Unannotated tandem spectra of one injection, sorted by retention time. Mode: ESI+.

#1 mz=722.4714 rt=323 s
**dominant (over 50%)** 722.4717
**major (20 to 50%)** 167.9796 / 401.2068
**minor (5 to 20%)** 124.9378 / 185.9910 / 423.1896 / 466.2333 / 537.4893
**trace (up to 5%)** 301.2119 / 415.2228

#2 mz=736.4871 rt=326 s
**dominant (over 50%)** 736.4876
**major (20 to 50%)** 167.9799
**minor (5 to 20%)** 124.9377 / 181.9962 / 185.9906 / 401.2077 / 423.1898
**trace (up to 5%)** 429.2386 / 437.2070 / 693.4451

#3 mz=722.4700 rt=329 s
**dominant (over 50%)** 722.4715
**major (20 to 50%)** 167.9798
**minor (5 to 20%)** 124.9374 / 185.9898 / 301.2110 / 401.2074 / 423.1903 / 437.2038 / 466.2307 / 537.4870

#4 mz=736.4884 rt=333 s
**dominant (over 50%)** 736.4877
**major (20 to 50%)** 167.9799
**minor (5 to 20%)** 124.9376 / 181.9957 / 185.9904 / 315.2281 / 401.2083 / 423.1888 / 466.2296 / 693.4467

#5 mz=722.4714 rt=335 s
**dominant (over 50%)** 722.4715
**major (20 to 50%)** 167.9798
**minor (5 to 20%)** 124.9376 / 185.9901 / 401.2068 / 423.1883 / 466.2310 / 537.4886 / 679.4280
**trace (up to 5%)** 415.2225

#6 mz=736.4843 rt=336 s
**dominant (over 50%)** 736.4873
**major (20 to 50%)** 167.9799
**minor (5 to 20%)** 124.9375 / 181.9954 / 185.9910 / 401.2062 / 423.1890 / 466.2318
**trace (up to 5%)** 315.2270 / 429.2376

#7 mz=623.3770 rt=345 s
**dominant (over 50%)** 623.3764
**major (20 to 50%)** 239.0912
**minor (5 to 20%)** 193.0863 / 211.0965 / 221.0810 / 257.1018
**trace (up to 5%)** 149.0963 / 313.1643 / 391.2616 / 521.3959

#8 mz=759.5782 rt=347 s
**dominant (over 50%)** 759.5771
**major (20 to 50%)** 647.4504
**minor (5 to 20%)** 195.0034 / 535.3240
**trace (up to 5%)** 204.0320 / 458.5418

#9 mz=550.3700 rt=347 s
**dominant (over 50%)** 207.0656 / 225.0759 / 226.0794 / 490.3193
**major (20 to 50%)** 161.0597 / 179.0704 / 208.0682 / 322.1660 / 438.2186
**minor (5 to 20%)** 162.0634

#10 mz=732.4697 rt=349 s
**dominant (over 50%)** 732.4661
**major (20 to 50%)** 195.0031
**minor (5 to 20%)** 260.1650 / 288.1594 / 306.1699 / 672.4414
**trace (up to 5%)** 270.1478 / 388.1731 / 500.2980 / 538.4899

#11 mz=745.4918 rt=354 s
**dominant (over 50%)** 195.0030 / 745.4933
**major (20 to 50%)** 277.1547 / 685.4760
**minor (5 to 20%)** 249.1613 / 295.1655 / 379.2218 / 491.3474 / 663.4937
**trace (up to 5%)** 551.3699

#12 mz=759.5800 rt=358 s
**dominant (over 50%)** 759.5793
**major (20 to 50%)** 647.4503
**minor (5 to 20%)** 535.3230
**trace (up to 5%)** 103.9418 / 115.1407 / 164.8248 / 171.1213 / 195.0029 / 273.8187 / 280.2634

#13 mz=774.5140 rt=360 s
**dominant (over 50%)** 774.5131
**minor (5 to 20%)** 242.1545 / 260.1648 / 270.1488 / 288.1586 / 306.1690 / 334.1642 / 602.3699 / 654.4756 / 714.4926

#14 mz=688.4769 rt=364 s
**dominant (over 50%)** 688.4767
**minor (5 to 20%)** 216.1385 / 244.1332 / 262.1433 / 308.1487 / 404.2050 / 516.3294 / 628.4553
**trace (up to 5%)** 290.1385 / 576.3500

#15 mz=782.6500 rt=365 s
**dominant (over 50%)** 253.0709
**minor (5 to 20%)** 90.0031 / 161.0608 / 181.0494 / 181.0851 / 209.0806 / 271.0816 / 328.0337 / 339.1609 / 649.9581

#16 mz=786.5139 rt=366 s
**dominant (over 50%)** 786.5127
**major (20 to 50%)** 282.1486 / 300.1581 / 346.1646 / 726.4931
**minor (5 to 20%)** 254.1540 / 318.1703 / 328.1547 / 364.1766 / 614.3662

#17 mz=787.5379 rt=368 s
**dominant (over 50%)** 787.5352
**major (20 to 50%)** 727.5197
**minor (5 to 20%)** 226.9513 / 277.1544 / 305.1496 / 744.6420
**trace (up to 5%)** 165.9704 / 213.1858 / 324.9180 / 364.7430

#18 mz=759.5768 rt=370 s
**dominant (over 50%)** 759.5764
**minor (5 to 20%)** 195.0034 / 647.4490
**trace (up to 5%)** 84.9321 / 499.0363 / 535.3251 / 551.6323

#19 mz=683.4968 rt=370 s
**dominant (over 50%)** 519.3674
**major (20 to 50%)** 683.4974
**minor (5 to 20%)** 213.0278 / 220.0557 / 293.1254 / 407.2437 / 477.9069
**trace (up to 5%)** 75.9709 / 333.3386

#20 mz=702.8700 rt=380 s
**dominant (over 50%)** 158.9642 / 226.9520
**major (20 to 50%)** 90.9768 / 362.9266
**trace (up to 5%)** 197.9360 / 253.2848 / 294.9406 / 430.9119

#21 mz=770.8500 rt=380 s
**dominant (over 50%)** 226.9519
**major (20 to 50%)** 90.9767 / 158.9644 / 362.9259
**minor (5 to 20%)** 430.9142
**trace (up to 5%)** 75.0495 / 188.0933 / 294.9383 / 341.2599

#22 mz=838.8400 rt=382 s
**dominant (over 50%)** 158.9643 / 226.9518
**major (20 to 50%)** 90.9769
**minor (5 to 20%)** 362.9272 / 430.9108
**trace (up to 5%)** 205.8093 / 718.2440

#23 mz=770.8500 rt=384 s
**dominant (over 50%)** 158.9643 / 226.9518
**major (20 to 50%)** 90.9767
**minor (5 to 20%)** 362.9270 / 430.9127
**trace (up to 5%)** 245.1752 / 294.9391 / 301.9864 / 683.4978 / 702.8888

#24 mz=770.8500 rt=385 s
**dominant (over 50%)** 158.9646 / 226.9519
**major (20 to 50%)** 90.9767 / 362.9256
**minor (5 to 20%)** 430.9146
**trace (up to 5%)** 131.9668 / 340.3978 / 349.8569 / 472.2227 / 610.4795

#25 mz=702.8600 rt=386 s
**dominant (over 50%)** 158.9642 / 226.9517
**major (20 to 50%)** 90.9767 / 362.9264
**trace (up to 5%)** 105.9368 / 125.9806 / 127.9473 / 266.2894 / 294.9366 / 491.8237

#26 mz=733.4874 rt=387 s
**dominant (over 50%)** 733.4872
**major (20 to 50%)** 279.0864
**minor (5 to 20%)** 187.0753 / 195.0034 / 205.0864 / 233.0814 / 251.0917 / 261.0764 / 297.0965 / 673.4678

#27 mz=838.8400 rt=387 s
**dominant (over 50%)** 226.9520
**major (20 to 50%)** 158.9644 / 362.9283
**minor (5 to 20%)** 90.9766 / 430.9138
**trace (up to 5%)** 294.9376 / 302.0963 / 305.3625 / 458.7708 / 774.4180

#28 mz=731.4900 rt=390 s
**dominant (over 50%)** 195.0032
**minor (5 to 20%)** 537.4893
**trace (up to 5%)** 81.0701 / 176.9923 / 294.1339 / 295.1357 / 391.2824 / 392.2870 / 478.3222

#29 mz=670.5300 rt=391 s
**dominant (over 50%)** 181.0498 / 253.0701
**major (20 to 50%)** 163.0758 / 207.0657 / 209.0811 / 235.0605 / 309.1333
**minor (5 to 20%)** 327.1447 / 338.9158 / 647.5751

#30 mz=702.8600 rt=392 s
**dominant (over 50%)** 158.9644 / 226.9519
**major (20 to 50%)** 90.9767 / 362.9281
**minor (5 to 20%)** 430.9142
**trace (up to 5%)** 147.9282 / 294.9388 / 400.2533 / 655.6211 / 677.8071

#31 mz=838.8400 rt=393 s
**dominant (over 50%)** 226.9519
**major (20 to 50%)** 90.9767 / 158.9644 / 362.9269
**minor (5 to 20%)** 430.9154
**trace (up to 5%)** 148.0190 / 283.0409 / 294.9399 / 598.5306 / 733.1743

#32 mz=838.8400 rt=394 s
**dominant (over 50%)** 226.9520
**major (20 to 50%)** 90.9767 / 158.9644
**minor (5 to 20%)** 362.9272 / 430.9147
**trace (up to 5%)** 294.9380 / 441.2444 / 744.7916

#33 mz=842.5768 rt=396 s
**dominant (over 50%)** 842.5775
**major (20 to 50%)** 282.1487 / 300.1589 / 346.1649 / 782.5515
**minor (5 to 20%)** 254.1547 / 273.1473 / 318.1699 / 364.1746 / 670.4258

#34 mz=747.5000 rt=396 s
**dominant (over 50%)** 251.0919 / 747.5022
**major (20 to 50%)** 205.0862 / 269.1027
**minor (5 to 20%)** 161.0970 / 177.0913 / 187.0760 / 223.0977 / 233.0811 / 687.4885

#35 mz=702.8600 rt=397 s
**dominant (over 50%)** 158.9644 / 226.9520
**major (20 to 50%)** 90.9768 / 362.9267
**trace (up to 5%)** 200.0503 / 294.9394 / 430.9149

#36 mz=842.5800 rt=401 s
**dominant (over 50%)** 842.5759
**major (20 to 50%)** 300.1591
**minor (5 to 20%)** 181.1371 / 282.1493 / 346.1645 / 349.4257 / 364.1769 / 602.8521 / 782.5591 / 785.6415

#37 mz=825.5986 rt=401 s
**dominant (over 50%)** 303.2067 / 345.2180 / 388.2462 / 825.5971
**minor (5 to 20%)** 477.3183 / 538.2962 / 601.4536 / 612.0701 / 672.4946 / 820.9095

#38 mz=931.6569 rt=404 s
**dominant (over 50%)** 931.6516
**major (20 to 50%)** 259.0964 / 287.0918 / 305.1014 / 323.1122
**minor (5 to 20%)** 213.0920 / 231.1020 / 241.0868 / 277.1068 / 871.6328

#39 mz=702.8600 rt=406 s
**dominant (over 50%)** 226.9518
**major (20 to 50%)** 90.9767 / 158.9642 / 362.9264
**trace (up to 5%)** 83.8834 / 141.8992

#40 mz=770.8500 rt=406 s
**dominant (over 50%)** 158.9644 / 226.9520
**major (20 to 50%)** 90.9768
**minor (5 to 20%)** 362.9277
**trace (up to 5%)** 138.9028 / 216.9231 / 399.2804 / 430.9137 / 459.4531 / 712.7849

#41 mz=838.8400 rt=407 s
**dominant (over 50%)** 226.9519
**major (20 to 50%)** 90.9766 / 158.9645 / 362.9265
**minor (5 to 20%)** 430.9133
**trace (up to 5%)** 294.9386 / 407.6948 / 480.0237 / 511.3796 / 789.4081

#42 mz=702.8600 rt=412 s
**dominant (over 50%)** 226.9518
**major (20 to 50%)** 90.9767 / 158.9644
**minor (5 to 20%)** 362.9265

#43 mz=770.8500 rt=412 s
**dominant (over 50%)** 226.9517
**major (20 to 50%)** 90.9768 / 158.9642 / 362.9278
**minor (5 to 20%)** 430.9152
**trace (up to 5%)** 91.9249 / 294.9389 / 444.0585 / 493.0982 / 505.3166

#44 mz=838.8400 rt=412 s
**dominant (over 50%)** 226.9518
**major (20 to 50%)** 90.9767 / 158.9643
**minor (5 to 20%)** 362.9258 / 430.9128
**trace (up to 5%)** 294.9380 / 784.2048

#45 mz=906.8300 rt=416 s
**dominant (over 50%)** 226.9519
**major (20 to 50%)** 90.9766 / 158.9643 / 362.9273
**minor (5 to 20%)** 430.9138 / 558.0281
**trace (up to 5%)** 175.1407 / 294.9419 / 546.5898 / 622.4716

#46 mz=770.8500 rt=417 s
**dominant (over 50%)** 158.9643 / 226.9518
**major (20 to 50%)** 90.9767 / 362.9271
**minor (5 to 20%)** 430.9153
**trace (up to 5%)** 294.9377

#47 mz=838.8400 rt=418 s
**dominant (over 50%)** 226.9519
**major (20 to 50%)** 90.9766 / 158.9643 / 362.9270 / 430.9147
**trace (up to 5%)** 294.9386 / 425.1815

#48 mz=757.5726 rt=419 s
**dominant (over 50%)** 757.5729
**minor (5 to 20%)** 358.2364 / 431.2511 / 432.2360 / 515.3805
**trace (up to 5%)** 98.8981 / 156.8173 / 365.1088 / 480.9334 / 645.4342

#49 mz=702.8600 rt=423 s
**dominant (over 50%)** 158.9642 / 226.9519
**major (20 to 50%)** 90.9767
**minor (5 to 20%)** 362.9272
**trace (up to 5%)** 294.9387

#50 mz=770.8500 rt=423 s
**dominant (over 50%)** 226.9518
**major (20 to 50%)** 90.9768 / 158.9646 / 362.9269
**minor (5 to 20%)** 430.9149
**trace (up to 5%)** 294.9383 / 366.3143 / 509.8835 / 681.7545

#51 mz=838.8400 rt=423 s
**dominant (over 50%)** 158.9642 / 226.9518
**major (20 to 50%)** 90.9768 / 362.9263 / 430.9144
**trace (up to 5%)** 92.0461 / 256.0515 / 271.0263 / 659.4559

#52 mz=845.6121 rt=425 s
**dominant (over 50%)** 845.6110
**minor (5 to 20%)** 207.1026 / 235.0966 / 279.0861 / 297.0967 / 673.4686 / 733.4775 / 785.5903
**trace (up to 5%)** 189.0916 / 561.3412

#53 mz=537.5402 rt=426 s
**dominant (over 50%)** 282.2789
**major (20 to 50%)** 281.2950
**minor (5 to 20%)** 299.3050
**trace (up to 5%)** 537.5437

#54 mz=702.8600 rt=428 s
**dominant (over 50%)** 158.9642 / 226.9519
**major (20 to 50%)** 90.9767
**minor (5 to 20%)** 362.9272 / 430.9123
**trace (up to 5%)** 91.9310 / 294.9396

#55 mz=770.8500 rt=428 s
**dominant (over 50%)** 158.9644 / 226.9519
**major (20 to 50%)** 90.9768
**minor (5 to 20%)** 362.9264 / 430.9142
**trace (up to 5%)** 294.9385

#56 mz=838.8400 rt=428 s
**dominant (over 50%)** 226.9519
**major (20 to 50%)** 90.9766 / 158.9643 / 362.9271
**minor (5 to 20%)** 430.9139
**trace (up to 5%)** 294.9405

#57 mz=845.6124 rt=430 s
**dominant (over 50%)** 845.6163
**major (20 to 50%)** 279.0859 / 297.0967
**minor (5 to 20%)** 189.0912 / 207.1014 / 217.0868 / 233.0809 / 561.3408 / 733.4839 / 785.5912

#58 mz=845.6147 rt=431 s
**dominant (over 50%)** 845.6138
**minor (5 to 20%)** 189.0917 / 207.1020 / 217.0858 / 233.0819 / 235.0959 / 279.0865 / 297.0976 / 561.3420 / 673.4643

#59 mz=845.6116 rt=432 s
**dominant (over 50%)** 845.6111
**minor (5 to 20%)** 187.0759 / 189.0909 / 233.0805 / 235.0972 / 279.0865 / 297.0973 / 785.5866
**trace (up to 5%)** 217.0867 / 251.0929

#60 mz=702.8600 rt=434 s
**dominant (over 50%)** 226.9519
**major (20 to 50%)** 90.9768 / 158.9644
**minor (5 to 20%)** 294.9381 / 362.9263 / 430.9138

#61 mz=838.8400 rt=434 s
**dominant (over 50%)** 226.9519
**major (20 to 50%)** 90.9768 / 158.9644 / 362.9281
**minor (5 to 20%)** 430.9142
**trace (up to 5%)** 294.9386

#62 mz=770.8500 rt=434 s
**dominant (over 50%)** 158.9644 / 226.9519
**major (20 to 50%)** 90.9768 / 362.9274
**minor (5 to 20%)** 294.9392 / 430.9138

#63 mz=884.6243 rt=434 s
**dominant (over 50%)** 884.6259
**minor (5 to 20%)** 282.1484 / 284.1638 / 328.1528 / 531.0431 / 824.6061

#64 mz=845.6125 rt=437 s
**dominant (over 50%)** 845.6113
**minor (5 to 20%)** 207.1012 / 279.0850 / 297.0965 / 785.5818
**trace (up to 5%)** 189.0915 / 217.0859 / 673.4581 / 733.4871 / 833.4091

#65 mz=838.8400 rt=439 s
**dominant (over 50%)** 226.9521
**major (20 to 50%)** 90.9767 / 158.9644 / 362.9270
**minor (5 to 20%)** 430.9148
**trace (up to 5%)** 294.9398

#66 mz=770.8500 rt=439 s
**dominant (over 50%)** 226.9518
**major (20 to 50%)** 90.9767 / 158.9644 / 362.9272
**minor (5 to 20%)** 430.9136
**trace (up to 5%)** 294.9393

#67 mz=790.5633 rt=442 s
**dominant (over 50%)** 790.5579
**major (20 to 50%)** 279.0876
**minor (5 to 20%)** 233.0811 / 251.0917 / 297.0964 / 298.1000
**trace (up to 5%)** 207.1019 / 261.0760 / 280.0905 / 722.4689

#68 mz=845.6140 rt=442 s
**dominant (over 50%)** 279.0855 / 845.6124
**major (20 to 50%)** 297.0976
**minor (5 to 20%)** 187.0760 / 233.0825 / 261.0764 / 470.1487 / 473.6558
**trace (up to 5%)** 202.7947 / 251.0929

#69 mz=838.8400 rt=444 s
**dominant (over 50%)** 226.9520
**major (20 to 50%)** 90.9767 / 158.9643 / 362.9281
**minor (5 to 20%)** 430.9157
**trace (up to 5%)** 294.9397

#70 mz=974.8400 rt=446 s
**dominant (over 50%)** 226.9519
**major (20 to 50%)** 90.9769 / 158.9647
**minor (5 to 20%)** 362.9279 / 430.9137
**trace (up to 5%)** 117.8864 / 287.0906 / 323.1785 / 471.4860 / 555.7456

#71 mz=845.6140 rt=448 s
**dominant (over 50%)** 845.6110
**major (20 to 50%)** 233.0810 / 251.0915 / 261.0759 / 279.0860 / 297.0964
**minor (5 to 20%)** 205.0868 / 561.3369 / 785.5905
**trace (up to 5%)** 187.0750

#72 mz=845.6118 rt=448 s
**dominant (over 50%)** 845.6104
**major (20 to 50%)** 233.0805 / 251.0913 / 279.0866 / 297.0975
**minor (5 to 20%)** 187.0762 / 261.0765 / 355.7956 / 559.5801
**trace (up to 5%)** 426.2877

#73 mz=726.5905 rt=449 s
**dominant (over 50%)** 181.0497 / 253.0707
**major (20 to 50%)** 163.0758 / 207.0661 / 327.1431
**minor (5 to 20%)** 209.0807 / 235.0596 / 271.0816 / 309.1317 / 386.8655

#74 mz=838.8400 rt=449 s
**dominant (over 50%)** 158.9643 / 226.9518
**major (20 to 50%)** 90.9767
**minor (5 to 20%)** 362.9271 / 430.9151
**trace (up to 5%)** 294.9373

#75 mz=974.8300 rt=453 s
**dominant (over 50%)** 226.9518
**major (20 to 50%)** 90.9767 / 158.9644
**minor (5 to 20%)** 362.9268 / 430.9157
**trace (up to 5%)** 353.3390 / 402.7370 / 505.9864 / 719.7859 / 761.4243

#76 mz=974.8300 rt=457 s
**dominant (over 50%)** 226.9516
**major (20 to 50%)** 90.9766 / 158.9641 / 362.9283
**minor (5 to 20%)** 430.9119 / 498.9041
**trace (up to 5%)** 202.8954 / 685.2657 / 804.4489

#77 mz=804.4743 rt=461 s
**dominant (over 50%)** 736.4871
**major (20 to 50%)** 167.9799
**minor (5 to 20%)** 124.9376 / 185.9904 / 401.2068 / 466.2312
**trace (up to 5%)** 315.2271 / 423.1881 / 429.2374 / 451.2210

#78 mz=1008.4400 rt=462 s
**dominant (over 50%)** 736.4868
**major (20 to 50%)** 226.9519
**minor (5 to 20%)** 90.9769 / 158.9643 / 167.9799 / 362.9268 / 401.2078 / 804.4777
**trace (up to 5%)** 124.9380 / 185.9907

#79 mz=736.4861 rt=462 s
**dominant (over 50%)** 736.4874
**major (20 to 50%)** 167.9799
**minor (5 to 20%)** 124.9377 / 185.9904 / 315.2274 / 401.2070 / 423.1884 / 429.2374 / 466.2308
**trace (up to 5%)** 693.4443

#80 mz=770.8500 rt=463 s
**dominant (over 50%)** 226.9519
**major (20 to 50%)** 90.9767 / 158.9643 / 362.9266
**minor (5 to 20%)** 430.9144
**trace (up to 5%)** 294.9381

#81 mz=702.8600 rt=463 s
**dominant (over 50%)** 226.9520
**major (20 to 50%)** 90.9766 / 158.9645 / 362.9266
**minor (5 to 20%)** 120.9664 / 294.9397
**trace (up to 5%)** 164.0084

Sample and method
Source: Bacillus subtilis
Instrument: Q Exactive
Preparation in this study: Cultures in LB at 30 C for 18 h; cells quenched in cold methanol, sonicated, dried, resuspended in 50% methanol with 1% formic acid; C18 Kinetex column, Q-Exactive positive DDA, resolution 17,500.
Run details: medium: LB
Dataset: Bacilus subtilis fungus interaction II
